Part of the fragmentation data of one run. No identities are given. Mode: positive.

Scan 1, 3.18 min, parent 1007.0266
{"mz": [679.026, 761.029, 842.457, 843.094, 924.292, 925.091],
 "ab": [11, 7, 8, 100, 3, 21]}

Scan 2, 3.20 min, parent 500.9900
{"mz": [104.992, 123.041, 172.979, 181.083, 186.995, 254.982, 255.119, 268.998],
 "ab": [33, 3, 12, 4, 100, 30, 4, 60]}

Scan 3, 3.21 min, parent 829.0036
{"mz": [104.992, 106.887, 128.953, 133.115, 150.037, 186.995, 268.998, 360.207, 415.312, 426.043, 449.926, 459.184, 557.387, 584.914, 633.547, 652.368, 733.066, 735.407, 741.436],
 "ab": [29, 12, 13, 7, 7, 69, 100, 7, 8, 6, 6, 7, 6, 6, 7, 7, 7, 7, 7]}

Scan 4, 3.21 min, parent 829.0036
{"mz": [199.178, 381.439, 385.265, 419.281, 423.308, 439.312, 501.117, 515.021, 526.529, 597.186, 603.361, 625.562, 641.482, 643.661, 649.530, 665.041, 679.206, 683.541, 697.544, 715.352, 741.446, 747.098, 748.047, 761.083, 763.571, 769.653, 771.711, 781.661, 783.639, 785.233, 788.088, 799.895, 800.585, 807.060, 810.299, 811.580],
 "ab": [4, 5, 4, 4, 10, 5, 7, 18, 6, 11, 4, 6, 6, 7, 5, 100, 30, 4, 6, 4, 16, 85, 8, 6, 5, 13, 7, 7, 8, 21, 6, 15, 5, 23, 9, 6]}

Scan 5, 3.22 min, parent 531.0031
{"mz": [104.992, 144.984, 186.995, 203.065, 226.987, 268.998],
 "ab": [16, 28, 30, 3, 100, 21]}

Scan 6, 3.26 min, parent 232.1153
{"mz": [101.080, 113.070, 121.046, 137.079, 148.105, 150.169, 155.167, 156.184, 167.988, 174.191, 181.194, 185.847, 196.135, 197.087, 205.031, 214.081, 215.092],
 "ab": [8, 3, 6, 5, 10, 9, 5, 7, 4, 11, 7, 8, 5, 12, 3, 55, 100]}

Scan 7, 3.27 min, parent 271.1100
{"mz": [104.992, 128.953, 140.143, 197.078, 271.114],
 "ab": [3, 100, 3, 10, 26]}

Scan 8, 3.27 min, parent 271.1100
{"mz": [110.993, 113.102, 123.025, 125.024, 128.881, 137.043, 140.185, 171.054, 179.108, 183.088, 187.010, 189.045, 194.019, 197.045, 198.036, 211.048, 215.109, 225.113, 229.086, 230.106, 235.220, 239.166, 253.082],
 "ab": [3, 6, 10, 9, 14, 16, 9, 7, 5, 8, 5, 17, 3, 100, 3, 8, 5, 16, 4, 3, 8, 8, 45]}

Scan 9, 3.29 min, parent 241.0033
{"mz": [95.085, 106.890, 108.042, 181.083, 182.171, 209.078],
 "ab": [42, 32, 31, 32, 32, 100]}

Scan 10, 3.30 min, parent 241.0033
{"mz": [100.045, 109.111, 135.093, 151.174, 159.002, 167.138, 169.182, 177.189, 183.095, 195.165, 196.250, 199.172, 205.219, 209.252, 213.216, 223.131],
 "ab": [4, 5, 6, 8, 7, 4, 6, 6, 12, 10, 6, 6, 21, 15, 5, 100]}

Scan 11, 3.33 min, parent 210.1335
{"mz": [106.072, 118.051, 192.073, 193.015],
 "ab": [100, 43, 90, 10]}

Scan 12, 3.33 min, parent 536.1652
{"mz": [149.045, 167.055, 221.084, 223.063, 225.042, 239.095, 281.051, 299.061, 326.964, 341.017, 344.976, 359.028, 415.036],
 "ab": [46, 16, 10, 9, 3, 6, 54, 100, 4, 7, 19, 15, 42]}

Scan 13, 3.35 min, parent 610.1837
{"mz": [149.045, 167.055, 221.084, 225.042, 239.094, 281.050, 285.009, 299.061, 344.976, 355.069, 400.984, 415.035, 418.994],
 "ab": [15, 5, 24, 3, 17, 12, 28, 22, 5, 100, 10, 11, 8]}

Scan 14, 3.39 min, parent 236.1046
{"mz": [97.128, 194.114, 218.047, 219.082],
 "ab": [12, 3, 17, 100]}

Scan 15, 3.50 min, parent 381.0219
{"mz": [106.890, 150.042, 156.948, 164.927, 166.892, 195.143, 254.874, 290.908, 381.021],
 "ab": [5, 4, 74, 6, 4, 3, 4, 12, 100]}

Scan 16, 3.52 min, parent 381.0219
{"mz": [290.883, 292.712, 298.898, 308.860, 320.888, 335.379, 337.075, 345.275, 363.144, 364.169],
 "ab": [24, 5, 11, 7, 5, 5, 3, 4, 100, 43]}

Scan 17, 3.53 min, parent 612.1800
{"mz": [149.045, 151.041, 167.055, 221.084, 222.084, 223.080, 239.094, 240.096, 241.090, 281.050, 282.050, 283.049, 285.009, 286.009, 287.006, 299.061, 300.061, 301.058, 346.973, 355.069, 356.070, 357.067, 400.984, 402.982, 415.035, 417.034, 418.995, 420.993],
 "ab": [23, 5, 8, 29, 6, 14, 20, 5, 8, 11, 4, 7, 29, 10, 21, 19, 9, 15, 3, 68, 38, 100, 4, 12, 3, 15, 3, 9]}

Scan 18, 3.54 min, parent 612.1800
{"mz": [221.061, 281.068, 283.192, 355.100, 356.114, 357.079, 373.205, 417.224, 579.365, 594.134, 595.172],
 "ab": [4, 5, 6, 54, 39, 100, 6, 3, 9, 4, 5]}

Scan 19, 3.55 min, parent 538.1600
{"mz": [147.066, 149.044, 150.043, 151.041, 167.055, 168.054, 169.052, 221.083, 222.082, 223.066, 225.045, 227.040, 239.095, 241.089, 281.050, 282.051, 283.048, 299.061, 300.062, 301.058, 328.962, 343.015, 344.975, 345.975, 346.974, 359.029, 360.028, 361.026, 407.977, 416.040, 417.034],
 "ab": [3, 90, 9, 25, 24, 3, 7, 10, 4, 9, 8, 5, 6, 3, 48, 20, 47, 81, 42, 100, 6, 5, 16, 10, 40, 8, 6, 17, 4, 3, 29]}

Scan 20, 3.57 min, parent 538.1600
{"mz": [281.054, 282.083, 283.074, 505.191, 520.246, 521.204],
 "ab": [9, 5, 14, 39, 7, 100]}

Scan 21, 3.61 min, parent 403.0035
{"mz": [156.948, 384.992, 385.994, 403.003],
 "ab": [5, 100, 6, 76]}

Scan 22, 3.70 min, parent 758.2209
{"mz": [91.886, 147.066, 149.044, 162.970, 167.055, 218.103, 218.116, 221.084, 223.062, 225.043, 239.094, 255.291, 281.050, 285.009, 299.061, 341.017, 344.976, 355.069, 359.028, 360.420, 415.035, 493.009, 537.673, 543.351, 686.396, 714.375, 745.629],
 "ab": [4, 4, 87, 4, 31, 3, 3, 35, 8, 37, 26, 5, 56, 23, 100, 32, 31, 21, 61, 4, 21, 5, 5, 5, 4, 6, 4]}

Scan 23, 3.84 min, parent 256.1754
{"mz": [123.099, 140.147, 141.152, 156.118, 174.150, 174.797, 182.192, 192.155, 195.167, 196.153, 197.086, 198.233, 213.210, 224.156, 238.144, 239.151],
 "ab": [3, 5, 4, 5, 100, 9, 6, 4, 14, 53, 3, 7, 4, 14, 51, 41]}

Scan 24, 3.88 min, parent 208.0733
{"mz": [126.048, 180.183, 190.198],
 "ab": [51, 100, 12]}

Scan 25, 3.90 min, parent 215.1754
{"mz": [74.075, 95.111, 97.087, 98.061, 99.083, 100.071, 115.087, 116.037, 121.095, 123.067, 125.060, 139.107, 140.131, 155.034, 156.184, 157.099, 159.144, 168.151, 169.081, 170.158, 181.226, 182.176, 183.034, 185.179, 187.142, 197.131],
 "ab": [100, 16, 94, 4, 30, 3, 7, 22, 24, 51, 5, 11, 10, 28, 78, 14, 12, 3, 10, 3, 15, 21, 4, 15, 7, 39]}

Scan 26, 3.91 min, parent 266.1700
{"mz": [97.114, 112.880, 117.022, 123.088, 134.075, 137.060, 138.138, 140.154, 149.122, 160.153, 166.090, 171.144, 175.202, 176.055, 178.088, 185.084, 189.113, 193.241, 202.081, 204.212, 206.084, 207.129, 208.035, 209.164, 212.224, 221.092, 222.143, 224.845, 230.262, 231.112, 234.211, 235.809, 238.268, 247.293, 248.169, 249.117],
 "ab": [4, 9, 4, 8, 5, 6, 14, 10, 8, 5, 16, 6, 4, 4, 5, 5, 6, 8, 6, 9, 8, 25, 5, 7, 6, 5, 8, 4, 7, 9, 6, 6, 28, 12, 100, 90]}

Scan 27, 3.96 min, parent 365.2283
{"mz": [101.072, 123.056, 125.056, 135.087, 149.054, 151.058, 155.047, 195.146, 203.143, 209.146, 211.221, 239.082, 245.132, 249.188, 263.107, 267.124, 277.149, 291.217, 293.328, 297.278, 305.193, 307.040, 312.183, 319.091, 321.131, 323.036, 329.156, 329.997, 346.339, 347.207, 348.276],
 "ab": [8, 5, 3, 5, 5, 4, 3, 3, 3, 4, 6, 8, 8, 5, 7, 5, 3, 7, 9, 4, 9, 8, 3, 4, 14, 3, 12, 7, 4, 100, 19]}

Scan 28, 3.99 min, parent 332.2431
{"mz": [100.056, 133.126, 169.182, 177.204, 191.199, 200.249, 213.000, 228.128, 235.102, 272.153, 283.255, 288.273, 290.357, 296.065, 297.209, 298.317, 310.123, 314.200, 315.253, 323.296],
 "ab": [100, 8, 4, 7, 4, 8, 6, 4, 17, 4, 4, 9, 9, 4, 5, 5, 6, 12, 42, 9]}

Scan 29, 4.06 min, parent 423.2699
{"mz": [101.135, 123.066, 125.136, 157.170, 163.063, 198.008, 222.898, 237.236, 239.188, 291.275, 293.297, 295.238, 303.259, 309.106, 311.241, 319.094, 321.070, 323.243, 324.362, 325.304, 329.192, 335.272, 338.053, 345.182, 361.394, 363.280, 364.154, 365.239, 377.394, 381.094, 387.249, 388.279, 391.343, 405.229, 406.046, 414.875],
 "ab": [9, 6, 4, 4, 4, 4, 6, 8, 5, 6, 5, 7, 6, 8, 4, 4, 5, 5, 4, 8, 8, 9, 5, 4, 5, 30, 9, 22, 7, 4, 12, 4, 5, 100, 14, 28]}

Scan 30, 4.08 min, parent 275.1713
{"mz": [92.936, 106.893, 111.082, 126.089, 126.133, 140.144, 194.125, 201.135, 212.135, 222.119, 222.879, 240.131, 258.141, 261.793, 267.901],
 "ab": [25, 30, 28, 24, 23, 37, 59, 27, 51, 100, 21, 94, 44, 27, 23]}

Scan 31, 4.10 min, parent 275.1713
{"mz": [59.063, 173.152, 177.192, 187.236, 217.209, 218.117, 229.187, 233.146, 240.159, 243.064, 247.139, 257.254, 258.172],
 "ab": [86, 4, 4, 4, 5, 3, 7, 6, 14, 3, 3, 37, 100]}

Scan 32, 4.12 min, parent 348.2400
{"mz": [100.079, 109.094, 113.124, 115.041, 121.090, 136.112, 137.095, 147.037, 154.020, 159.036, 165.015, 169.100, 185.101, 200.127, 213.195, 248.125, 257.193, 262.073, 263.117, 266.921, 271.160, 276.249, 280.224, 285.260, 288.307, 289.131, 290.093, 295.216, 299.224, 303.371, 307.298, 313.178, 321.360, 330.262, 331.211, 340.160],
 "ab": [100, 4, 4, 4, 5, 6, 5, 4, 4, 4, 4, 12, 6, 5, 4, 4, 10, 5, 4, 8, 7, 9, 7, 9, 5, 47, 15, 6, 8, 8, 11, 29, 4, 72, 61, 11]}

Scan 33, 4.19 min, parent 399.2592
{"mz": [89.039, 99.135, 133.023, 143.121, 177.154, 187.157, 195.091, 205.157, 231.118, 239.146, 249.160, 251.225, 255.172, 267.183, 273.338, 275.285, 293.219, 299.133, 311.206, 325.231, 337.254, 339.368, 355.297, 381.267, 382.305],
 "ab": [6, 5, 32, 12, 11, 13, 11, 4, 29, 11, 28, 3, 24, 9, 5, 6, 29, 3, 18, 5, 20, 6, 8, 100, 4]}

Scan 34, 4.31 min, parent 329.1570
{"mz": [122.969, 137.035, 138.093, 165.103, 181.055, 183.158, 195.103, 197.085, 209.126, 237.137, 239.051, 251.115, 253.035, 255.100, 269.213, 271.169, 311.187, 312.283],
 "ab": [16, 38, 6, 5, 21, 33, 19, 36, 4, 5, 6, 3, 6, 100, 4, 4, 12, 6]}

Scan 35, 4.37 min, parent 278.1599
{"mz": [99.101, 115.144, 128.154, 129.130, 137.141, 143.022, 148.919, 169.193, 174.175, 174.851, 178.085, 178.997, 181.188, 185.116, 192.184, 193.171, 194.190, 201.114, 203.181, 204.097, 205.194, 213.185, 215.225, 218.967, 220.254, 221.178, 233.228, 236.294, 243.096, 245.048, 246.287, 251.224, 256.094, 260.196, 261.190, 269.826],
 "ab": [10, 15, 5, 36, 11, 5, 6, 8, 38, 9, 7, 6, 7, 8, 68, 8, 6, 7, 9, 20, 9, 5, 63, 6, 4, 5, 15, 6, 34, 4, 5, 19, 11, 100, 64, 8]}

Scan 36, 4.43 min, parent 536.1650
{"mz": [149.045, 167.055, 221.084, 223.063, 225.042, 239.094, 281.051, 299.061, 326.965, 341.017, 344.976, 359.028, 415.036],
 "ab": [49, 17, 9, 9, 3, 6, 53, 100, 5, 7, 19, 17, 44]}

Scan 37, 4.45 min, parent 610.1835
{"mz": [149.045, 167.055, 221.084, 239.094, 281.051, 285.009, 299.061, 344.976, 355.069, 400.984, 415.036, 418.994],
 "ab": [15, 6, 25, 16, 11, 27, 21, 4, 100, 10, 10, 8]}

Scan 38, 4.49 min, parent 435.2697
{"mz": [154.134, 187.168, 211.073, 213.166, 229.210, 245.229, 249.145, 269.011, 271.210, 281.176, 287.188, 288.127, 289.259, 305.256, 321.023, 322.976, 325.065, 329.351, 333.187, 347.272, 359.278, 361.176, 375.150, 377.344, 381.373, 387.316, 389.139, 390.216, 399.307, 401.400, 403.283, 405.266, 407.176, 417.274, 418.312, 426.716],
 "ab": [6, 42, 7, 17, 6, 9, 10, 13, 16, 8, 9, 6, 13, 11, 19, 73, 18, 11, 8, 12, 8, 18, 27, 15, 6, 16, 6, 6, 6, 6, 27, 11, 10, 100, 46, 33]}

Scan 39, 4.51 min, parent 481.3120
{"mz": [99.112, 123.087, 157.061, 165.155, 180.982, 215.134, 233.121, 295.137, 335.291, 353.250, 361.207, 367.434, 369.230, 387.126, 405.176, 407.242, 421.281, 423.303, 425.165, 437.310, 445.316, 463.224, 464.321, 464.940, 472.912],
 "ab": [3, 6, 28, 3, 5, 6, 4, 4, 4, 14, 6, 4, 57, 45, 41, 5, 5, 22, 7, 3, 4, 43, 17, 3, 100]}

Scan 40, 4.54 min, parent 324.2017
{"mz": [123.124, 138.090, 140.182, 152.009, 153.130, 159.071, 179.101, 185.147, 189.081, 193.167, 209.147, 215.980, 222.093, 234.096, 235.989, 237.281, 239.252, 243.277, 248.203, 252.221, 260.296, 262.312, 264.204, 265.209, 266.223, 267.336, 274.141, 278.244, 279.146, 280.158, 281.200, 282.181, 287.345, 289.246, 306.166, 307.155],
 "ab": [5, 5, 10, 4, 4, 5, 6, 4, 5, 4, 8, 6, 4, 6, 12, 6, 8, 5, 11, 9, 14, 7, 14, 4, 27, 7, 7, 10, 9, 4, 5, 6, 4, 16, 100, 45]}

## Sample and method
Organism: Homo sapiens
MS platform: LTQ Orbitrap Velos
Treatment: mock infection
Material: primary human airway epithelial cells
Extract: MPLEx chloroform/methanol, lipid phase
Method: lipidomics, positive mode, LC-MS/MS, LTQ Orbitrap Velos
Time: 48 h
Title: Primary human airway epithelial cells lipidome response to an icMERS coronavirus
Repository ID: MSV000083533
